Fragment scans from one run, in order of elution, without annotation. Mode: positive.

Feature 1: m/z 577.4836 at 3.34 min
- HIGH (above 30% of base peak): 559.472,577.477
- MID (10-30%): 435.347,478.390,532.277
- LOW (below 10%): 119.084,133.067,277.216,391.355,405.378,419.399,477.398,523.456,541.452,541.473,559.437,560.473,568.934

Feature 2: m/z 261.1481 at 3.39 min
- HIGH (above 30% of base peak): 98.977,140.003,141.007,159.030
- MID (10-30%): 99.981,141.037,158.995,160.034,201.067,201.092
- LOW (below 10%): 55.991,171.092,201.051,208.175,220.017

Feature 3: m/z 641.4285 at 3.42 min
- HIGH (above 30% of base peak): 219.174
- LOW (below 10%): 111.094,146.979,203.138,279.225,361.228,413.258,458.381,458.405,581.339,582.350,582.393,583.365,583.416,624.391,639.390

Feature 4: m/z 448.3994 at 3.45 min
- HIGH (above 30% of base peak): 413.325,431.338,448.395
- MID (10-30%): 88.114,100.113,129.057,267.271,349.337,365.213
- LOW (below 10%): 83.086,95.095,317.243,322.226,328.229,330.255,349.313,413.267,430.377

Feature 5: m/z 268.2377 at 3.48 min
- HIGH (above 30% of base peak): 143.153,152.106,209.166,251.187,268.238
- MID (10-30%): 84.082,108.082,124.108,126.091,142.081,149.025,167.078,167.151,185.157
- LOW (below 10%): 141.101,185.170,196.148,209.115

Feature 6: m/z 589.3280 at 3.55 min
- HIGH (above 30% of base peak): 589.326
- MID (10-30%): 59.063
- LOW (below 10%): 88.123,198.119,199.126,199.148,281.240,413.262,466.032,483.198,507.270,527.402,529.235,529.300,531.278,571.472,572.354,572.494

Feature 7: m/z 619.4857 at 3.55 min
- HIGH (above 30% of base peak): 619.482
- MID (10-30%): 184.072
- LOW (below 10%): 88.077,88.113,89.115,124.998,337.235,339.250,341.152,442.324,499.170,532.273,578.209,601.457

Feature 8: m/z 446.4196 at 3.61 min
- HIGH (above 30% of base peak): 109.101,365.348,383.346,401.354,428.361,446.415
- MID (10-30%): 88.117,165.089,320.244,365.332,383.374,405.303,411.348,429.364
- LOW (below 10%): 100.114,127.108,166.091,363.166

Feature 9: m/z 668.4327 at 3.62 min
- HIGH (above 30% of base peak): 651.356
- MID (10-30%): 595.298,668.429
- LOW (below 10%): 100.113,119.088,353.188,484.408,539.237,569.321,569.352,569.393,609.406,666.322

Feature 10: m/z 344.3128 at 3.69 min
- HIGH (above 30% of base peak): 309.279,327.078,327.290
- MID (10-30%): 327.008
- LOW (below 10%): 83.087,95.087,98.986,133.085,152.062,153.069,174.995,215.025,237.220,239.238,250.998,251.047,327.207,344.315

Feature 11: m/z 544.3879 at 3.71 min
- HIGH (above 30% of base peak): 544.392
- MID (10-30%): 88.114,484.114,509.338
- LOW (below 10%): 100.110,102.130,135.076,184.075,440.125,457.279,485.330,526.122,527.332

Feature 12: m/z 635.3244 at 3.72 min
- HIGH (above 30% of base peak): 635.326
- MID (10-30%): 523.196,579.257
- LOW (below 10%): 59.061,161.096,163.111,163.124,213.160,219.174,223.047,241.195,271.209,279.126,335.176,361.098,467.137,575.320,594.123

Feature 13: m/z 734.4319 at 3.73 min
- HIGH (above 30% of base peak): 616.176,734.431
- MID (10-30%): 635.331
- LOW (below 10%): 100.111,149.017,163.108,184.074,327.078,391.292,523.204,579.264,614.146,635.373,638.163,674.165,674.199,674.210,674.234

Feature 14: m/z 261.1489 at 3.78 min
- HIGH (above 30% of base peak): 98.977,99.979,140.003
- MID (10-30%): 88.112,141.004,141.040,159.000,159.031,160.003,160.036,201.065,201.105,219.055,219.117,244.132
- LOW (below 10%): 177.071,200.055,242.897

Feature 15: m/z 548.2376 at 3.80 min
- HIGH (above 30% of base peak): 217.125,291.143,548.239
- MID (10-30%): 175.060,355.074,531.210
- LOW (below 10%): 117.037,119.086,133.011,159.081,175.077,267.002,489.248,495.411,531.271,531.289,531.425,531.448

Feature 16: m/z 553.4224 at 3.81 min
- HIGH (above 30% of base peak): 553.420
- MID (10-30%): 59.062
- LOW (below 10%): 100.112,142.941,454.401,481.436,493.357,499.445,517.452,518.433,535.512,536.462,551.677

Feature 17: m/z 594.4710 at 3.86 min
- HIGH (above 30% of base peak): 279.232,477.393,559.469,577.479
- MID (10-30%): 100.111,445.364,495.401,523.451,541.466,577.386
- LOW (below 10%): 195.138,263.235,373.306,405.372,487.042,513.469,577.273,577.341

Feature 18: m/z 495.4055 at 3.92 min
- HIGH (above 30% of base peak): 413.265,477.393
- MID (10-30%): 445.367,495.403
- LOW (below 10%): 102.128,127.076,139.075,177.090,301.141,319.303,347.333,373.310,399.362,417.371

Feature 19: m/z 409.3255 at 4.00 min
- HIGH (above 30% of base peak): 149.023,150.027,392.289,409.330
- MID (10-30%): 167.033,280.160
- LOW (below 10%): 57.074,71.087,72.093,113.134,114.134,121.027,168.035,223.117,261.146,262.151,279.157,391.289

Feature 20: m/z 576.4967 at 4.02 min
- HIGH (above 30% of base peak): 279.232,559.472,576.491
- MID (10-30%): 541.463
- LOW (below 10%): 81.072,95.087,137.133,195.140,221.153,243.215,261.222,375.328,389.338,443.356,447.341,447.362,489.399,523.456

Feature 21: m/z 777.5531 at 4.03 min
- HIGH (above 30% of base peak): 777.559
- MID (10-30%): 616.174,618.175
- LOW (below 10%): 100.117,184.074,219.169,219.181,386.341,387.341,617.182,618.193,656.303,715.377,717.305,717.410,759.492,759.515,760.465

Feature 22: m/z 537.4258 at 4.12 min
- HIGH (above 30% of base peak): 537.427
- MID (10-30%): 59.063
- LOW (below 10%): 147.066,281.043,417.278,477.332,479.361,519.361

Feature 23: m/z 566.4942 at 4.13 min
- HIGH (above 30% of base peak): 88.113,369.352
- MID (10-30%): 479.373
- LOW (below 10%): 88.077,147.117,161.131,175.148,243.211,265.181,273.256,287.274,307.227,368.181,391.321,419.345,461.359,531.410,564.665

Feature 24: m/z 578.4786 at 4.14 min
- HIGH (above 30% of base peak): 479.372,561.485,578.485
- MID (10-30%): 419.352,543.478
- LOW (below 10%): 100.114,265.181,293.215,307.225,307.265,321.238,335.257,348.182,391.325,405.370,449.365,461.365,525.462

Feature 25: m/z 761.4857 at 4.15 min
- HIGH (above 30% of base peak): 219.174,761.484
- MID (10-30%): 616.193,701.401,744.456
- LOW (below 10%): 143.152,179.109,184.072,331.136,371.242,576.273,614.174,614.190,616.166,625.363,625.381,632.323,744.503

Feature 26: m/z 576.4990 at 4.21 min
- HIGH (above 30% of base peak): 279.231,559.468,576.497
- MID (10-30%): 541.457
- LOW (below 10%): 123.118,137.132,173.133,186.159,209.151,243.209,261.221,291.229,375.325,417.371,447.344,489.390,523.454,559.355

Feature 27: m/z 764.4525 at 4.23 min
- HIGH (above 30% of base peak): 764.448
- MID (10-30%): 617.177,665.346
- LOW (below 10%): 100.113,119.084,133.064,235.148,237.163,279.122,307.114,411.181,429.188,441.191,531.264,545.252,579.532,616.175,704.244

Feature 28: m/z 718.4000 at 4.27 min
- HIGH (above 30% of base peak): 718.396
- MID (10-30%): 100.113
- LOW (below 10%): 83.084,184.072,185.077,463.326,464.332,616.160,617.148,617.195,618.166,619.173,619.189,658.122,658.763,700.533,701.226,701.386

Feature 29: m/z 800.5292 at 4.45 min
- HIGH (above 30% of base peak): 782.568
- MID (10-30%): 184.073,392.287
- LOW (below 10%): 149.024,167.030,185.080,391.284,393.287,409.312,463.375,641.538,695.509,720.524,744.454,783.438

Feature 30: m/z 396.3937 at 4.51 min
- HIGH (above 30% of base peak): 59.063,396.395
- MID (10-30%): 379.319
- LOW (below 10%): 55.054,57.073,88.110,100.108,100.118,142.123,196.143,297.230,303.297,313.189,338.349,351.344,361.341,364.328,379.359

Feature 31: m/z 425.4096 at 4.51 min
- HIGH (above 30% of base peak): 88.078,88.113,425.406
- MID (10-30%): 239.154,240.153,326.291,338.205,408.336
- LOW (below 10%): 59.062,84.082,85.101,100.115,101.109,102.133,309.273,325.335,326.269,365.190

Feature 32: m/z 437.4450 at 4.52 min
- HIGH (above 30% of base peak): 100.113,149.023,392.289
- MID (10-30%): 88.114,150.025,167.036,350.345,420.168
- LOW (below 10%): 83.086,114.138,279.161,280.166,338.341,377.200,377.293,391.277,419.344,420.318

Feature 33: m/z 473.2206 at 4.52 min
- HIGH (above 30% of base peak): 417.160,473.222
- MID (10-30%): 147.021,361.097
- LOW (below 10%): 117.010,129.010,147.117,159.021,165.032,210.992,215.083,225.068,229.003,305.035,387.152

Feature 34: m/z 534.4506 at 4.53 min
- HIGH (above 30% of base peak): 100.113,362.199,397.050,418.161,427.093,433.148,435.352,439.132,452.373,474.317,534.443
- MID (10-30%): 88.114,143.117,309.195,418.261,433.168,474.296,517.220

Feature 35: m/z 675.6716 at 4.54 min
- HIGH (above 30% of base peak): 184.074,616.177
- MID (10-30%): 185.077
- LOW (below 10%): 125.003,186.077,557.164,576.415,615.188,615.417,657.522,657.543,658.471,673.372

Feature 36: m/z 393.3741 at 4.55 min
- HIGH (above 30% of base peak): 149.023,150.026,151.027,393.371
- MID (10-30%): 109.100,168.037,281.162
- LOW (below 10%): 57.072,67.059,71.087,113.133,114.134,122.030,167.032,169.039,263.157,280.159,348.323

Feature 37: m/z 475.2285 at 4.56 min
- HIGH (above 30% of base peak): 418.160,419.165,475.227
- MID (10-30%): 417.158
- LOW (below 10%): 147.019,147.117,148.023,149.026,165.031,223.052,228.996,271.204,279.113,307.038,335.176,361.097,362.100,363.104

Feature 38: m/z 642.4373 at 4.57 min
- HIGH (above 30% of base peak): 625.409,642.435
- MID (10-30%): 119.086
- LOW (below 10%): 239.237,357.261,385.290,487.341,491.336,505.352,607.392,625.329

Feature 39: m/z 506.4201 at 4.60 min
- HIGH (above 30% of base peak): 88.114,506.418
- MID (10-30%): 377.092
- LOW (below 10%): 88.077,116.106,227.210,321.017,321.037,407.338,407.357,423.252,433.157,433.247,489.189,489.217,489.236,489.300,489.391

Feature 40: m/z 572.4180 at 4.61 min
- HIGH (above 30% of base peak): 572.419
- MID (10-30%): 361.201,417.157,473.311
- LOW (below 10%): 100.113,279.116,305.038,305.122,335.177,361.090,417.184,417.260,451.359,473.226,473.325,473.355,519.480,555.340

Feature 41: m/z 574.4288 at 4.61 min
- HIGH (above 30% of base peak): 557.333,574.427
- MID (10-30%): 102.128
- LOW (below 10%): 100.107,100.116,272.215,336.186,363.198,473.332,475.335,501.271,539.326,539.427,557.453

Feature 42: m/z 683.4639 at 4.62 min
- HIGH (above 30% of base peak): 623.317
- MID (10-30%): 511.193,567.252,622.313,624.438
- LOW (below 10%): 272.206,279.115,280.115,335.178,336.181,454.131,455.129,500.443,509.182,510.188,566.254,621.308,624.319

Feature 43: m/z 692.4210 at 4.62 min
- HIGH (above 30% of base peak): 692.421
- MID (10-30%): 581.249,605.307,662.292,675.376
- LOW (below 10%): 72.082,88.114,184.072,184.084,571.356,621.302,622.303,632.206,675.482

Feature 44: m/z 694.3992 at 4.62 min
- HIGH (above 30% of base peak): 694.398
- MID (10-30%): 74.098,579.529
- LOW (below 10%): 509.187,621.308,692.183

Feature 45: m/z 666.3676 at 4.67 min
- HIGH (above 30% of base peak): 621.309,666.366
- MID (10-30%): 509.184
- LOW (below 10%): 223.051,271.206,279.114,335.177,433.153,453.120,565.246

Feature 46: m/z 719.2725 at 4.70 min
- HIGH (above 30% of base peak): 184.073,719.277
- LOW (below 10%): 99.092,125.000,325.090,367.104,463.328,465.352,659.258,701.559

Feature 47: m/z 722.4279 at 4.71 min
- HIGH (above 30% of base peak): 102.129,621.309,722.423
- LOW (below 10%): 60.083,100.113,101.113,279.114,335.178,433.154,453.120,509.184,565.248,622.314,623.314,720.120

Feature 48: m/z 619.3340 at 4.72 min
- HIGH (above 30% of base peak): 337.160,478.455
- MID (10-30%): 265.099,574.328

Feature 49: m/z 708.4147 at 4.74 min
- HIGH (above 30% of base peak): 88.113,708.406
- MID (10-30%): 621.309
- LOW (below 10%): 88.075,509.186,565.247,706.150

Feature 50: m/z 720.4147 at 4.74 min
- HIGH (above 30% of base peak): 720.411
- MID (10-30%): 100.113,621.308
- LOW (below 10%): 55.058,83.087,184.073,509.184,565.247,718.115

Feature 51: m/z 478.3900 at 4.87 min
- HIGH (above 30% of base peak): 88.113,478.386
- MID (10-30%): 88.076
- LOW (below 10%): 428.362

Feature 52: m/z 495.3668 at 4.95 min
- HIGH (above 30% of base peak): 413.263,495.367
- MID (10-30%): 153.059,419.348
- LOW (below 10%): 73.069,100.113,125.061,127.083,169.050,301.135,373.350,375.306,375.326,391.362,435.349,449.358,449.377,477.337

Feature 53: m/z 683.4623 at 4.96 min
- HIGH (above 30% of base peak): 683.469
- MID (10-30%): 622.314,623.302,623.323,623.461
- LOW (below 10%): 59.061,101.112,219.176,265.274,353.211,511.186,567.253,610.277,621.312,666.350

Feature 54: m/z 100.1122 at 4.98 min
- HIGH (above 30% of base peak): 55.058,83.088,100.115
- LOW (below 10%): 53.042

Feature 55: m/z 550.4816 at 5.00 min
- HIGH (above 30% of base peak): 550.477
- MID (10-30%): 88.114,533.452
- LOW (below 10%): 88.077,100.113,165.096,317.105,319.190,438.183,451.279,451.417,490.256,490.271,494.245,497.438,507.371,515.440,533.415

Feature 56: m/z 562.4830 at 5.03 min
- HIGH (above 30% of base peak): 100.113,562.484
- MID (10-30%): 545.386
- LOW (below 10%): 55.057,83.087,88.115,102.133,236.138,403.346,445.375,463.267,544.479

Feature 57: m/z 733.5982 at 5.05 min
- HIGH (above 30% of base peak): 675.543
- MID (10-30%): 184.073,733.596

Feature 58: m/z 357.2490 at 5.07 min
- HIGH (above 30% of base peak): 357.248
- MID (10-30%): 162.947,236.235,348.243
- LOW (below 10%): 57.076,86.096,88.114,133.062,135.919,184.073,222.026,264.268,271.201,312.151,340.192,340.319,340.340,340.361

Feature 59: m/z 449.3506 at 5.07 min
- HIGH (above 30% of base peak): 59.063
- MID (10-30%): 350.338
- LOW (below 10%): 59.085,100.119,366.171,404.231,414.302,432.360

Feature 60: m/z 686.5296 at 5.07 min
- HIGH (above 30% of base peak): 184.073,638.454,675.540,686.525
- MID (10-30%): 514.460
- LOW (below 10%): 86.095,474.459,474.478,492.458,492.478,587.331,587.356,638.496,639.453,656.989,657.535,669.467,676.549

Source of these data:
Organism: Homo sapiens
Treatment: peak exercise
Clinical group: healthy control
Material: plasma
Method: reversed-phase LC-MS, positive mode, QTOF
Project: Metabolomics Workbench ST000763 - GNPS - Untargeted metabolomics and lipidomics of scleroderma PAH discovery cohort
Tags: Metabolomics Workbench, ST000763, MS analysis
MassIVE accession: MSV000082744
